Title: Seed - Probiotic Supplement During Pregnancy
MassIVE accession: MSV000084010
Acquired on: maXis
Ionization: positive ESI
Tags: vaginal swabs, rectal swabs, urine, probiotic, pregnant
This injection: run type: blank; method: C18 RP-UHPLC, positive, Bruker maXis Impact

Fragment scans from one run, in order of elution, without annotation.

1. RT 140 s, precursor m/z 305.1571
305.1570;100  137.0581;27

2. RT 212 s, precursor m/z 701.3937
701.3914;100  644.0081;12

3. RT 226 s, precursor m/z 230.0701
215.0231;9  197.0125;34
180.0038;4  179.9743;2
179.0014;56  165.9938;8
163.0286;4  161.9931;5
160.9906;100  150.0610;2
149.0612;20  147.9859;10
145.0176;7  118.9980;3
117.0010;6  106.0367;4
105.0336;63  100.9917;8
95.0495;3  77.0389;9

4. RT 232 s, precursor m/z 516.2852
516.2813;100  514.2807;3
513.7740;3  337.1066;3
191.1442;6  137.0939;3
89.0587;3

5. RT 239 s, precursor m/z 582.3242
582.3218;100  579.3550;5
337.1077;8  268.0804;8

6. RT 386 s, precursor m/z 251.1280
249.1842;42  195.1271;3
194.1261;13  193.1219;100
177.0892;2  175.1093;6
138.0627;2  137.0598;35
105.0709;4

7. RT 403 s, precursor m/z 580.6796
580.6765;100  579.0078;9
578.8876;1  578.6732;10
578.3682;3  539.2868;1
537.2972;1  495.2600;2
451.2330;2  407.2042;1
366.1436;1  365.1386;2
291.2394;1  277.1006;1
247.2081;3  243.1203;1
177.1126;3  165.0932;2
144.0805;2  133.0872;4
121.0658;3  89.0612;3
80.0570;1

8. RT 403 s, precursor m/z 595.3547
595.3519;100  593.6841;8
593.3476;7  566.3293;1
551.6495;1  495.2533;1
451.2372;3  407.2049;2
375.1953;1  371.1674;2
366.1507;1  365.1381;3
291.2297;1  287.1518;2
247.2069;1  221.1405;1
188.1053;1  177.1127;1
166.0930;2  147.0777;2
146.0951;1  144.0779;2
133.0874;6  121.0686;2
89.0609;4

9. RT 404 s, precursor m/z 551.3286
551.3253;100  549.6560;11
549.3193;15  539.2821;1
495.2592;3  451.2338;5
419.2390;2  407.2084;3
363.1805;2  287.1487;1
247.2094;3  243.1208;2
233.0763;2  199.0940;1
177.1139;2  166.0910;1
147.0830;1  144.0780;2
133.0862;4  121.0649;5
89.0610;7

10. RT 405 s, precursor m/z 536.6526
536.6504;100  534.9786;14
534.8441;6  534.6464;16
534.3431;8  507.2831;2
495.2624;3  493.2748;2
479.2531;2  451.2284;4
407.2045;4  291.2322;3
277.0979;2  271.1519;2
248.2102;2  247.2087;3
233.0720;3  221.1432;2
177.1133;4  166.0915;2
144.0789;2  133.0874;5
122.0665;3  121.0662;5
89.0611;6

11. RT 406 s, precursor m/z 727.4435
727.4412;100  724.9340;1
724.4279;1  684.3824;1
451.2325;1  291.2328;1
247.2079;1  177.1136;2
166.0923;1  165.0919;1
155.1029;1  146.0959;1
144.0793;1  133.0873;3
124.0815;1  89.0601;2

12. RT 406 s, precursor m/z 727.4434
727.4418;100  725.4414;1
724.9352;1  724.4316;1
407.2085;1  291.2337;1
247.2083;1  177.1149;1
166.0925;1  144.0773;1
133.0875;2  121.0665;1
102.0681;1  89.0614;2

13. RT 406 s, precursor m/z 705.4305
705.4286;100  702.9166;1
702.4221;1  451.2345;1
365.1407;1  291.2337;1
247.2086;1  177.1140;1
144.0791;1  133.0871;2
121.0668;1  89.0608;1

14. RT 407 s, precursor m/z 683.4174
683.4152;100  680.9091;1
680.4053;2  640.3618;1
451.2329;1  291.2361;1
247.2101;1  177.1139;1
175.0998;1  166.0917;1
165.0936;1  144.0781;1
133.0880;3  124.0815;1
121.0649;1  89.0601;1

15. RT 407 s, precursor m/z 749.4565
749.4558;100  747.4586;2
746.9408;1  746.4427;1
705.9255;1  705.4347;1
686.8912;1  684.4156;1
683.9196;1  683.4214;2
539.2874;1  407.2158;1
365.1351;1  363.1754;1
291.2333;1  221.1518;1
184.0757;2  177.1165;1
166.0914;1  165.0951;1
155.0990;1  147.0820;1
144.0790;1  133.0856;2
124.0835;1  121.0668;1
102.0676;1  89.0604;2

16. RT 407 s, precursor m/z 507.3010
507.2989;100  505.2978;26
504.3508;8  315.1306;9
233.0760;9  133.0876;16

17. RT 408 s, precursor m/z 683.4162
683.4153;100  681.4329;1
680.9015;1  680.4069;1
495.2631;1  451.2339;1
407.2114;1  366.1457;1
365.1402;1  291.2375;1
247.2067;1  188.1048;1
177.1143;1  144.0779;1
133.0875;2  121.0650;1
102.0707;1  89.0616;2

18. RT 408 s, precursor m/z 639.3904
639.3885;100  636.8819;1
636.3718;1  596.3372;1
375.2045;1  365.1412;1
291.2367;1  247.2062;1
177.1142;1  165.0929;1
133.0870;2  121.0660;1
102.0693;1  89.0606;2

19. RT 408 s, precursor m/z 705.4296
705.4282;100  703.4475;1
702.9156;1  702.4186;1
662.3609;1  661.4012;1
639.8855;1  639.3910;2
573.8513;1  573.3170;1
495.2693;1  451.2301;1
407.2088;1  365.1414;5
337.1053;1  291.2388;1
271.1588;1  188.1064;1
177.1117;3  165.0928;1
133.0863;2  121.0697;1
89.0616;1

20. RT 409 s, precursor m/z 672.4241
670.3906;7  669.8934;19
669.3955;27  668.8965;29
648.3814;11  647.8762;12
647.3737;16  641.3998;6
640.8938;9  640.3878;36
639.8911;78  639.3887;100
625.8625;9  606.4398;5
603.3339;8  452.2418;7
451.2406;9  407.2109;14
292.2311;5  291.2263;6
277.0990;7  247.2085;8
221.1423;6  177.1129;11
163.1130;5  144.0796;7
133.0881;20  89.0602;19

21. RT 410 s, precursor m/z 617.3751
617.3744;100  615.3585;1
614.8772;2  614.3632;2
558.0214;4  540.0117;14
477.9931;6  475.9987;3
457.9855;1  455.9926;2
415.9755;1  413.9814;1
407.2051;1  393.9727;3
341.2691;1  338.1118;1
337.1068;9  331.9557;1
329.9659;1  311.9529;1
291.9421;1  290.9305;1
289.9423;1  247.2125;1
177.1139;1  133.0875;1
121.0655;1  89.0616;2

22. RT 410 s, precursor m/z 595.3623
595.3606;100  593.3553;1
592.8472;1  592.3535;2
247.2098;1  135.1194;1
133.0881;1  121.0643;1
89.0601;1

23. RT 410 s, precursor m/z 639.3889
639.3882;100  637.3760;1
636.3805;2  551.3184;1
423.2105;1  365.1400;7
291.2368;1  246.1241;1
166.0958;1  135.0820;1
133.0878;1  121.0667;1
89.0627;1  87.0457;1

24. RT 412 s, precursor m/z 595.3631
595.3605;100  593.3547;2
592.8513;2  592.3416;1
337.1158;1  301.1499;1
245.0781;1  149.0973;1
133.0869;1  89.0634;2

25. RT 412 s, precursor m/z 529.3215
529.3218;100  526.8101;2
526.3135;2  466.2493;1
247.2075;1  147.0813;1
133.0881;2  89.0623;2
87.0451;1

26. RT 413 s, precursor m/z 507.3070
507.3065;100  505.3188;3
504.7889;4  483.1602;2

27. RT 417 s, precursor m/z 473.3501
473.3485;100  335.1915;1

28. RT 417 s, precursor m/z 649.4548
649.4537;100  647.3990;4
646.9025;5  646.3992;10
629.3719;2  617.8965;2
617.3597;2  369.1757;2
341.2119;2  338.1086;6
337.1089;21  133.0876;2

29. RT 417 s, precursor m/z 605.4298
605.4286;100  602.2153;2
573.3534;2  337.1065;1
135.0809;1

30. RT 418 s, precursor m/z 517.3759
517.3754;100  515.3815;1
449.1736;1  385.1754;2
133.0878;1  60.0461;1

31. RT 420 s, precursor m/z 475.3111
475.3087;34  473.3488;100
472.8001;4  472.3055;3

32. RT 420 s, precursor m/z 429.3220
429.3222;100  428.2746;1

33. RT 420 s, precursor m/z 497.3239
497.3217;100  495.3174;4
494.8218;4  494.3121;3
385.1818;2

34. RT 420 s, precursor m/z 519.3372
519.3370;100  517.3744;81
516.8300;3  516.3269;3
133.0858;2  89.0616;2

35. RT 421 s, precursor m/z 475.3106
475.3098;100  473.3496;74
472.7925;4  472.2980;3
339.2255;3  189.0536;2
133.0897;2

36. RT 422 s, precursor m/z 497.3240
497.3233;100  495.3071;2
494.3158;2  473.1333;2
415.1843;2  319.2252;2
89.0591;2

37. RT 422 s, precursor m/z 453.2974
453.2962;100  450.8001;4
450.2935;4  371.2169;5
357.2397;4  337.1192;3
233.0738;3  89.0605;6

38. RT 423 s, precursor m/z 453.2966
453.2958;100  450.7865;3
450.2943;5  391.1937;3
385.1816;4  335.1951;3
133.0852;3  89.0610;5

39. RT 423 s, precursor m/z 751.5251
751.5233;100  749.4476;1

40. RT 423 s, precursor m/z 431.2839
431.2831;100  429.3232;86
428.2714;9  303.1874;7
285.1816;13  267.1651;7
133.0858;8

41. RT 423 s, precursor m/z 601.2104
601.2094;100  480.1747;3
479.1705;10  421.1272;2
409.1340;1  382.0999;6
381.0978;25  261.1088;1
235.0840;1  234.0854;3
233.0809;24  133.0871;1

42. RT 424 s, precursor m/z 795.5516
795.5508;100  795.3947;1

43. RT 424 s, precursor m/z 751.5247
751.5242;100

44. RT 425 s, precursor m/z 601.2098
601.2092;100  481.1787;1
480.1732;6  479.1722;17
479.1176;1  421.1275;1
409.1277;1  383.1051;1
382.1025;6  381.0976;18
337.1032;1  261.1103;2
234.0846;4  233.0815;22
163.0768;1  149.0618;1

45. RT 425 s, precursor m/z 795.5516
795.5511;100

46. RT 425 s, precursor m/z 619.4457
619.4452;100  617.4291;1
558.0220;5  541.0135;2
540.0098;16  477.9924;5
475.9978;3  457.9836;1
455.9915;3  416.9633;1
415.9749;2  413.9786;1
395.9689;1  393.9753;3
373.9704;1  371.9679;1
353.9610;1  351.9639;1
331.9571;2  291.9430;1
290.9331;1  289.9470;1
269.9410;1

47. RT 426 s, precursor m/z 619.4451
619.4449;100  558.0220;3
541.0168;1  540.0116;11
478.9937;1  477.9933;5
475.9978;2  457.9892;1
455.9919;2  415.9774;1
413.9803;1  395.9716;1
393.9745;2  351.9633;1
331.9581;2  291.9421;1
125.9918;1

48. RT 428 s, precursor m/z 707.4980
707.4985;100  707.3541;1

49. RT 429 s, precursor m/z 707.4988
707.4987;100

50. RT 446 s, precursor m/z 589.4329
589.4348;100  587.3704;2
410.3521;2  409.3585;4
337.1172;2

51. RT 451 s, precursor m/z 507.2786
507.2718;100  453.2243;23
